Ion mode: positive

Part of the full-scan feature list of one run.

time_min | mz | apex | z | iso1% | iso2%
11.76 | 183.984 | 6.1e0 | - | - | -
11.77 | 143.965 | 3.3e1 | - | - | -
11.77 | 496.343 | 2.9e1 | - | - | -
11.77 | 597.310 | 1.4e1 | - | - | -
11.78 | 111.523 | 3.9e1 | - | - | -
11.79 | 241.893 | 2.2e1 | - | - | -
11.79 | 114.019 | 8.1e0 | - | - | -
11.80 | 125.964 | 9.6e0 | - | - | -
11.80 | 126.973 | 6.1e0 | - | - | -
11.81 | 165.991 | 2.0e1 | - | - | -
11.81 | 169.988 | 1.0e1 | - | - | -
11.81 | 142.998 | 1.4e1 | - | - | -
11.82 | 145.954 | 1.7e1 | - | - | -
11.82 | 223.991 | 1.4e1 | - | - | -
11.82 | 433.243 | 8.1e0 | - | - | -
11.83 | 112.523 | 2.2e1 | - | - | -
11.83 | 100.014 | 1.8e1 | - | - | -
11.84 | 572.441 | 1.6e1 | - | - | -
11.84 | 523.289 | 1.4e1 | - | - | -
11.84 | 158.007 | 9.1e0 | - | - | -
11.84 | 100.966 | 5.9e0 | - | - | -
11.85 | 507.279 | 1.5e1 | - | - | -
11.86 | 143.965 | 3.3e1 | - | - | -
11.86 | 113.017 | 1.6e1 | - | - | -
11.86 | 110.522 | 8.8e0 | - | - | -
11.86 | 299.896 | 5.1e0 | - | - | -
11.88 | 522.297 | 2.7e1 | - | - | -
11.88 | 490.267 | 5.1e0 | - | - | -
11.89 | 102.132 | 6.5e0 | - | - | -
11.90 | 102.096 | 1.2e1 | - | - | -
11.90 | 459.342 | 6.1e0 | - | - | -
11.90 | 286.908 | 6.1e0 | - | - | -
11.91 | 484.392 | 4.5e1 | - | - | -
11.91 | 101.011 | 6.1e0 | - | - | -
11.92 | 178.991 | 8.1e0 | - | - | -
11.92 | 185.986 | 8.1e0 | - | - | -
11.92 | 184.991 | 4.4e1 | - | - | -
11.92 | 112.972 | 7.5e0 | - | - | -
11.93 | 433.240 | 6.1e0 | - | - | -
11.94 | 336.295 | 3.2e1 | - | - | -
11.94 | 128.959 | 2.0e1 | - | - | -
11.94 | 100.012 | 1.2e1 | - | - | -
11.95 | 445.317 | 4.1e1 | - | - | -
11.95 | 454.372 | 3.1e1 | - | - | -
11.95 | 112.520 | 2.3e1 | - | - | -
11.95 | 468.385 | 1.4e1 | - | - | -
11.96 | 380.341 | 3.2e1 | - | - | -
11.96 | 115.969 | 2.7e1 | - | - | -
11.96 | 313.244 | 2.4e1 | - | - | -
11.96 | 572.443 | 1.2e1 | - | - | -
11.97 | 201.017 | 2.3e1 | - | - | -
11.97 | 107.068 | 5.1e0 | - | - | -
11.97 | 125.971 | 1.0e1 | - | - | -
11.97 | 109.974 | 5.1e0 | - | - | -
11.98 | 579.308 | 2.4e1 | - | - | -
11.98 | 291.262 | 2.2e1 | - | - | -
11.98 | 101.511 | 7.1e0 | - | - | -
11.98 | 434.259 | 5.1e0 | - | - | -
11.99 | 154.995 | 2.8e1 | - | - | -
11.99 | 423.333 | 2.6e1 | - | - | -
11.99 | 140.999 | 2.6e1 | - | - | -
11.99 | 102.509 | 6.1e0 | - | - | -
11.99 | 225.000 | 5.1e0 | - | - | -
12.00 | 114.021 | 8.1e0 | - | - | -
12.00 | 533.365 | 8.1e0 | - | - | -
12.01 | 130.968 | 1.5e1 | - | - | -
12.01 | 102.095 | 1.4e1 | - | - | -
12.02 | 149.951 | 5.1e0 | - | - | -
12.03 | 489.348 | 2.0e1 | - | - | -
12.03 | 102.034 | 6.1e0 | - | - | -
12.03 | 158.966 | 3.5e1 | - | - | -
12.03 | 313.912 | 1.4e1 | - | - | -
12.03 | 433.238 | 7.4e0 | - | - | -
12.05 | 366.330 | 3.7e1 | - | - | -
12.06 | 415.308 | 2.4e1 | - | - | -
12.06 | 243.891 | 1.6e1 | - | - | -
12.06 | 437.352 | 6.1e0 | - | - | -
12.06 | 110.979 | 5.6e0 | - | - | -
12.07 | 128.957 | 2.0e1 | - | - | -
12.07 | 141.004 | 1.9e1 | - | - | -
12.07 | 153.956 | 8.1e0 | - | - | -
12.08 | 445.318 | 2.9e1 | - | - | -
12.08 | 262.148 | 8.1e0 | - | - | -
12.08 | 149.955 | 6.1e0 | - | - | -
12.08 | 101.074 | 1.2e1 | - | - | -
12.08 | 114.017 | 7.1e0 | - | - | -
12.08 | 183.961 | 7.1e0 | - | - | -
12.08 | 158.000 | 6.1e0 | - | - | -
12.09 | 143.965 | 4.2e1 | - | - | -
12.09 | 113.016 | 2.1e1 | - | - | -
12.09 | 371.286 | 2.0e1 | - | - | -
12.09 | 579.295 | 2.0e1 | - | - | -
12.10 | 357.269 | 4.1e1 | 1 | 33 | -
12.10 | 284.914 | 1.3e1 | - | - | -
12.10 | 100.014 | 1.2e1 | - | - | -
12.10 | 110.517 | 8.1e0 | - | - | -
12.11 | 241.895 | 2.7e1 | - | - | -
12.11 | 112.520 | 2.2e1 | - | - | -
12.11 | 258.900 | 1.0e1 | - | - | -
12.13 | 223.991 | 2.2e1 | - | - | -
12.13 | 137.967 | 1.5e1 | - | - | -
12.13 | 130.973 | 1.5e1 | - | - | -
12.14 | 410.352 | 3.1e1 | - | - | -
12.14 | 523.357 | 2.3e1 | - | - | -
12.14 | 169.978 | 9.8e0 | - | - | -
12.14 | 459.326 | 9.1e0 | - | - | -
12.14 | 141.000 | 2.8e1 | - | - | -
12.14 | 523.370 | 2.4e1 | - | - | -
12.15 | 366.330 | 3.1e1 | 1 | 23 | -
12.15 | 117.962 | 1.0e1 | - | - | -
12.15 | 305.273 | 6.1e0 | - | - | -
12.16 | 313.239 | 2.3e1 | - | - | -
12.17 | 165.988 | 2.2e1 | - | - | -
12.17 | 159.973 | 9.6e0 | - | - | -
12.18 | 396.342 | 2.7e1 | - | - | -
12.18 | 101.076 | 1.2e1 | - | - | -
12.19 | 201.008 | 1.9e1 | - | - | -
12.19 | 140.957 | 1.6e1 | - | - | -
12.19 | 130.969 | 1.4e1 | - | - | -
12.19 | 498.357 | 1.7e1 | - | - | -
12.20 | 349.304 | 1.3e1 | - | - | -
12.20 | 394.334 | 8.1e0 | - | - | -
12.22 | 130.974 | 1.2e1 | - | - | -
12.22 | 102.096 | 1.1e1 | - | - | -
12.22 | 125.970 | 9.7e0 | - | - | -
12.24 | 186.976 | 3.4e1 | - | - | -
12.24 | 454.296 | 2.7e1 | - | - | -
12.24 | 128.957 | 1.9e1 | - | - | -
12.24 | 155.984 | 5.4e0 | - | - | -
12.24 | 101.076 | 1.7e1 | - | - | -
12.24 | 109.520 | 6.1e0 | - | - | -
12.24 | 102.038 | 5.1e0 | - | - | -
12.25 | 158.968 | 3.0e1 | - | - | -
12.25 | 141.002 | 2.3e1 | - | - | -
12.25 | 159.970 | 1.0e1 | - | - | -
12.26 | 165.986 | 2.0e1 | - | - | -
12.26 | 124.960 | 8.1e0 | - | - | -
12.27 | 112.964 | 8.1e0 | - | - | -
12.27 | 102.015 | 5.1e0 | - | - | -
12.27 | 108.024 | 5.1e0 | - | - | -
12.29 | 142.990 | 1.7e1 | - | - | -
12.30 | 179.003 | 9.8e0 | - | - | -
12.30 | 154.977 | 2.6e1 | - | - | -
12.30 | 125.970 | 1.8e1 | - | - | -
12.31 | 115.968 | 2.7e1 | - | - | -
12.31 | 327.261 | 8.1e0 | - | - | -
12.32 | 350.310 | 5.1e0 | - | - | -
12.33 | 137.972 | 1.6e1 | - | - | -
12.33 | 335.273 | 1.4e1 | - | - | -
12.33 | 282.922 | 6.1e0 | - | - | -
12.34 | 243.886 | 1.9e1 | - | - | -
12.34 | 102.033 | 5.1e0 | - | - | -
12.34 | 114.020 | 5.1e0 | - | - | -
12.35 | 186.985 | 3.6e1 | - | - | -
12.35 | 185.994 | 1.0e1 | - | - | -
12.35 | 117.966 | 1.1e1 | - | - | -
12.35 | 153.990 | 7.9e0 | - | - | -
12.38 | 144.986 | 1.3e1 | - | - | -
12.38 | 147.957 | 5.1e0 | - | - | -
12.38 | 108.023 | 5.1e0 | - | - | -
12.39 | 349.301 | 6.1e0 | - | - | -
12.40 | 114.971 | 5.4e0 | - | - | -
12.41 | 100.015 | 1.4e1 | - | - | -
12.41 | 107.074 | 5.1e0 | - | - | -
12.41 | 335.265 | 1.2e1 | - | - | -
12.41 | 196.001 | 1.2e1 | - | - | -
12.41 | 110.524 | 1.1e1 | - | - | -
12.41 | 101.009 | 9.7e0 | - | - | -
12.42 | 165.992 | 2.3e1 | - | - | -
12.42 | 145.955 | 1.5e1 | - | - | -
12.42 | 512.424 | 7.0e0 | - | - | -
12.43 | 126.974 | 1.1e1 | - | - | -
12.43 | 112.968 | 8.1e0 | - | - | -
12.43 | 108.023 | 5.1e0 | - | - | -
12.44 | 143.964 | 4.1e1 | - | - | -
12.44 | 124.966 | 1.1e1 | - | - | -
12.45 | 158.967 | 3.0e1 | - | - | -
12.45 | 313.911 | 1.3e1 | - | - | -
12.45 | 101.072 | 1.2e1 | - | - | -
12.45 | 256.931 | 1.0e1 | - | - | -
12.45 | 178.990 | 1.0e1 | - | - | -
12.45 | 101.509 | 9.1e0 | - | - | -
12.45 | 267.905 | 5.1e0 | - | - | -
12.46 | 115.971 | 2.5e1 | - | - | -
12.46 | 130.970 | 1.6e1 | - | - | -
12.46 | 102.097 | 1.0e1 | - | - | -
12.47 | 111.521 | 4.3e1 | - | - | -
12.47 | 124.959 | 1.1e1 | - | - | -
12.47 | 137.964 | 9.8e0 | - | - | -
12.48 | 223.994 | 3.4e1 | - | - | -
12.48 | 117.965 | 1.1e1 | - | - | -
12.49 | 102.033 | 6.9e0 | - | - | -
12.50 | 303.908 | 6.1e0 | - | - | -
12.50 | 108.025 | 5.5e0 | - | - | -
12.51 | 140.998 | 2.8e1 | - | - | -
12.51 | 451.364 | 9.1e0 | - | - | -
12.51 | 126.966 | 6.1e0 | - | - | -
12.51 | 102.128 | 6.1e0 | - | - | -
12.51 | 114.016 | 5.1e0 | - | - | -
12.52 | 468.392 | 1.4e1 | - | - | -
12.52 | 495.409 | 5.1e0 | - | - | -
12.53 | 109.524 | 6.1e0 | - | - | -
12.53 | 101.968 | 5.1e0 | - | - | -
12.54 | 115.966 | 3.0e1 | - | - | -
12.55 | 111.982 | 7.4e0 | - | - | -
12.56 | 186.978 | 3.2e1 | - | - | -
12.57 | 149.030 | 2.6e1 | - | - | -
12.57 | 243.892 | 1.7e1 | - | - | -
12.57 | 100.017 | 1.4e1 | - | - | -
12.57 | 201.008 | 1.4e1 | - | - | -
12.57 | 153.966 | 1.3e1 | - | - | -
12.57 | 130.974 | 8.1e0 | - | - | -
12.57 | 354.953 | 5.8e0 | - | - | -
12.57 | 195.998 | 1.2e1 | - | - | -
12.58 | 112.520 | 2.8e1 | - | - | -
12.58 | 128.956 | 1.8e1 | - | - | -
12.58 | 117.962 | 1.4e1 | - | - | -
12.58 | 114.019 | 1.1e1 | - | - | -
12.58 | 102.092 | 9.7e0 | - | - | -
12.58 | 205.099 | 6.1e0 | - | - | -
12.59 | 140.957 | 1.8e1 | - | - | -
12.59 | 159.968 | 1.0e1 | - | - | -
12.59 | 279.164 | 8.7e0 | - | - | -
12.60 | 101.070 | 1.6e1 | - | - | -
12.60 | 125.969 | 1.4e1 | - | - | -
12.60 | 313.923 | 1.0e1 | - | - | -
12.60 | 126.976 | 6.1e0 | - | - | -
12.61 | 256.919 | 8.1e0 | - | - | -
12.62 | 145.959 | 2.0e1 | - | - | -
12.62 | 183.962 | 8.5e0 | - | - | -
12.63 | 451.371 | 1.4e1 | - | - | -
12.63 | 110.522 | 7.8e0 | - | - | -
12.63 | 158.001 | 6.5e0 | - | - | -
12.63 | 531.260 | 5.1e0 | - | - | -
12.63 | 167.000 | 6.1e0 | - | - | -
12.64 | 137.971 | 2.0e1 | - | - | -
12.64 | 108.963 | 1.0e1 | - | - | -
12.64 | 161.978 | 9.1e0 | - | - | -
12.65 | 424.353 | 1.1e1 | - | - | -
12.65 | 114.022 | 8.1e0 | - | - | -
12.66 | 149.026 | 2.3e1 | - | - | -
12.66 | 495.395 | 9.1e0 | - | - | -
12.67 | 101.016 | 1.1e1 | - | - | -
12.68 | 509.296 | 2.5e1 | - | - | -
12.68 | 102.508 | 5.1e0 | - | - | -
12.68 | 429.324 | 3.1e1 | - | - | -
12.68 | 517.385 | 1.7e1 | - | - | -
12.68 | 117.968 | 1.4e1 | - | - | -
12.68 | 110.526 | 1.2e1 | - | - | -
12.68 | 112.969 | 9.4e0 | - | - | -
12.69 | 149.023 | 2.5e1 | - | - | -
12.70 | 178.992 | 1.4e1 | - | - | -
12.71 | 140.962 | 2.1e1 | - | - | -
12.71 | 100.014 | 1.6e1 | - | - | -
12.71 | 225.000 | 7.1e0 | - | - | -
12.72 | 253.914 | 5.1e0 | - | - | -
12.73 | 143.964 | 4.2e1 | - | - | -
12.73 | 407.337 | 1.4e1 | - | - | -
12.73 | 102.134 | 8.1e0 | - | - | -
12.74 | 473.357 | 2.1e1 | - | - | -
12.74 | 137.964 | 1.2e1 | - | - | -
12.74 | 185.990 | 1.1e1 | - | - | -
12.74 | 128.955 | 2.0e1 | - | - | -
12.74 | 151.986 | 8.1e0 | - | - | -
12.74 | 438.373 | 6.1e0 | - | - | -
12.75 | 101.073 | 1.7e1 | - | - | -
12.75 | 145.959 | 1.4e1 | - | - | -
12.75 | 114.016 | 1.1e1 | - | - | -
12.75 | 102.100 | 9.1e0 | - | - | -
12.75 | 124.973 | 6.2e0 | - | - | -
12.76 | 112.520 | 3.0e1 | - | - | -
12.76 | 424.374 | 9.1e0 | - | - | -
12.76 | 108.966 | 8.0e0 | - | - | -
12.76 | 110.523 | 6.4e0 | - | - | -
12.77 | 142.995 | 1.5e1 | - | - | -
12.77 | 156.988 | 7.1e0 | - | - | -
12.78 | 138.981 | 1.9e1 | - | - | -
12.78 | 531.277 | 9.1e0 | - | - | -
12.78 | 380.336 | 6.1e0 | - | - | -
12.79 | 491.292 | 7.1e0 | - | - | -
12.79 | 468.397 | 1.7e1 | - | - | -
12.79 | 303.896 | 8.3e0 | - | - | -
12.80 | 429.319 | 3.1e1 | - | - | -
12.80 | 512.412 | 1.7e1 | - | - | -
12.80 | 102.129 | 6.7e0 | - | - | -
12.80 | 565.206 | 6.1e0 | - | - | -
12.81 | 115.969 | 3.3e1 | - | - | -
12.81 | 101.014 | 8.1e0 | - | - | -
12.82 | 149.032 | 1.4e1 | - | - | -
12.82 | 108.016 | 6.1e0 | - | - | -
12.83 | 165.985 | 2.7e1 | - | - | -
12.83 | 100.014 | 1.8e1 | - | - | -
12.83 | 258.911 | 1.0e1 | - | - | -
12.83 | 270.894 | 5.1e0 | - | - | -
12.83 | 169.981 | 5.1e0 | - | - | -
12.84 | 113.017 | 3.2e1 | - | - | -
12.84 | 223.996 | 3.0e1 | - | - | -
12.84 | 101.510 | 1.1e1 | - | - | -
12.85 | 156.997 | 1.5e1 | - | - | -
12.85 | 243.892 | 2.5e1 | - | - | -
12.85 | 273.179 | 8.1e0 | - | - | -
12.86 | 201.006 | 1.5e1 | - | - | -
12.86 | 284.914 | 1.5e1 | - | - | -
12.87 | 178.999 | 1.2e1 | - | - | -
12.89 | 363.320 | 1.3e1 | - | - | -
12.89 | 306.934 | 5.1e0 | - | - | -
12.90 | 113.968 | 4.2e1 | - | - | -
12.90 | 241.892 | 3.1e1 | - | - | -
12.90 | 149.956 | 6.2e0 | - | - | -
12.90 | 180.975 | 6.1e0 | - | - | -
12.91 | 140.998 | 3.5e1 | - | - | -
12.91 | 468.408 | 1.0e1 | - | - | -
12.91 | 110.524 | 7.1e0 | - | - | -
12.91 | 102.510 | 6.1e0 | - | - | -
12.92 | 101.073 | 1.8e1 | - | - | -
12.92 | 117.967 | 1.6e1 | - | - | -
12.92 | 284.920 | 1.3e1 | - | - | -
12.93 | 111.979 | 9.1e0 | - | - | -
12.93 | 111.904 | 7.1e0 | - | - | -
12.93 | 139.023 | 5.1e0 | - | - | -
12.94 | 337.278 | 3.8e1 | - | - | -
12.94 | 183.975 | 8.1e0 | - | - | -
12.95 | 149.032 | 7.1e0 | - | - | -
12.95 | 102.131 | 5.1e0 | - | - | -
12.95 | 109.524 | 5.1e0 | - | - | -
12.96 | 245.883 | 1.0e1 | - | - | -
12.96 | 254.932 | 7.1e0 | - | - | -
12.96 | 100.011 | 1.4e1 | - | - | -
12.96 | 149.991 | 6.1e0 | - | - | -
12.97 | 223.990 | 3.5e1 | - | - | -
12.97 | 137.968 | 1.6e1 | - | - | -
12.97 | 138.990 | 7.1e0 | - | - | -
12.97 | 100.954 | 5.1e0 | - | - | -
12.98 | 509.290 | 1.6e1 | - | - | -
12.99 | 112.522 | 2.9e1 | - | - | -
13.00 | 195.998 | 1.7e1 | - | - | -
13.00 | 634.436 | 6.1e0 | - | - | -
13.00 | 360.823 | 5.1e0 | - | - | -
13.01 | 223.993 | 3.7e1 | - | - | -
13.01 | 363.312 | 1.3e1 | - | - | -
13.01 | 159.973 | 1.3e1 | - | - | -
13.01 | 364.337 | 6.1e0 | - | - | -
13.02 | 186.984 | 3.4e1 | - | - | -
13.02 | 183.970 | 1.4e1 | - | - | -
13.02 | 130.969 | 1.0e1 | - | - | -
13.02 | 102.135 | 5.1e0 | - | - | -
13.03 | 110.022 | 3.1e1 | - | - | -
13.03 | 165.991 | 2.2e1 | - | - | -
13.04 | 114.021 | 8.1e0 | - | - | -
13.04 | 167.987 | 7.1e0 | - | - | -
13.04 | 100.962 | 6.1e0 | - | - | -
13.05 | 141.002 | 3.1e1 | - | - | -
13.05 | 156.998 | 1.5e1 | - | - | -
13.05 | 531.416 | 1.5e1 | - | - | -
13.05 | 143.000 | 1.2e1 | - | - | -
13.06 | 145.960 | 2.9e1 | - | - | -
13.06 | 125.968 | 2.0e1 | - | - | -
13.06 | 101.014 | 9.1e0 | - | - | -
13.06 | 111.976 | 8.1e0 | - | - | -
13.07 | 110.523 | 1.0e1 | - | - | -
13.07 | 108.023 | 6.1e0 | - | - | -
13.07 | 341.262 | 8.1e0 | - | - | -
13.08 | 465.220 | 5.1e0 | - | - | -
13.10 | 153.959 | 9.1e0 | - | - | -
13.11 | 241.888 | 3.6e1 | - | - | -
13.11 | 117.964 | 1.9e1 | - | - | -
13.12 | 111.973 | 6.1e0 | - | - | -
13.13 | 113.969 | 3.6e1 | - | - | -
13.14 | 167.991 | 7.1e0 | - | - | -
13.15 | 113.966 | 3.0e1 | - | - | -
13.15 | 102.094 | 1.2e1 | - | - | -
13.15 | 102.512 | 5.1e0 | - | - | -
13.16 | 241.892 | 2.4e1 | - | - | -
13.16 | 590.442 | 7.1e0 | - | - | -
13.17 | 165.989 | 2.0e1 | - | - | -
13.17 | 538.555 | 6.1e0 | - | - | -
13.17 | 101.011 | 5.1e0 | - | - | -
13.18 | 337.278 | 1.7e1 | - | - | -
13.18 | 570.470 | 1.1e1 | - | - | -
13.18 | 124.962 | 1.0e1 | - | - | -
13.18 | 130.971 | 9.3e0 | - | - | -
13.18 | 113.017 | 4.1e1 | - | - | -
13.19 | 337.273 | 2.0e1 | - | - | -
13.19 | 114.977 | 6.1e0 | - | - | -
13.20 | 186.983 | 3.4e1 | - | - | -
13.20 | 243.895 | 2.4e1 | - | - | -
13.23 | 509.295 | 1.2e1 | - | - | -
13.23 | 156.993 | 1.1e1 | - | - | -
13.23 | 124.955 | 7.1e0 | - | - | -
13.23 | 487.359 | 7.1e0 | - | - | -
13.23 | 115.968 | 3.1e1 | - | - | -
13.23 | 241.888 | 3.1e1 | - | - | -
13.24 | 539.194 | 3.4e1 | - | - | -
13.24 | 290.612 | 1.6e1 | - | - | -
13.24 | 144.983 | 1.3e1 | - | - | -
13.24 | 482.414 | 1.1e1 | - | - | -
13.24 | 149.995 | 5.1e0 | - | - | -
13.25 | 113.968 | 3.7e1 | - | - | -
13.25 | 244.896 | 9.4e0 | - | - | -
13.25 | 224.997 | 9.1e0 | - | - | -
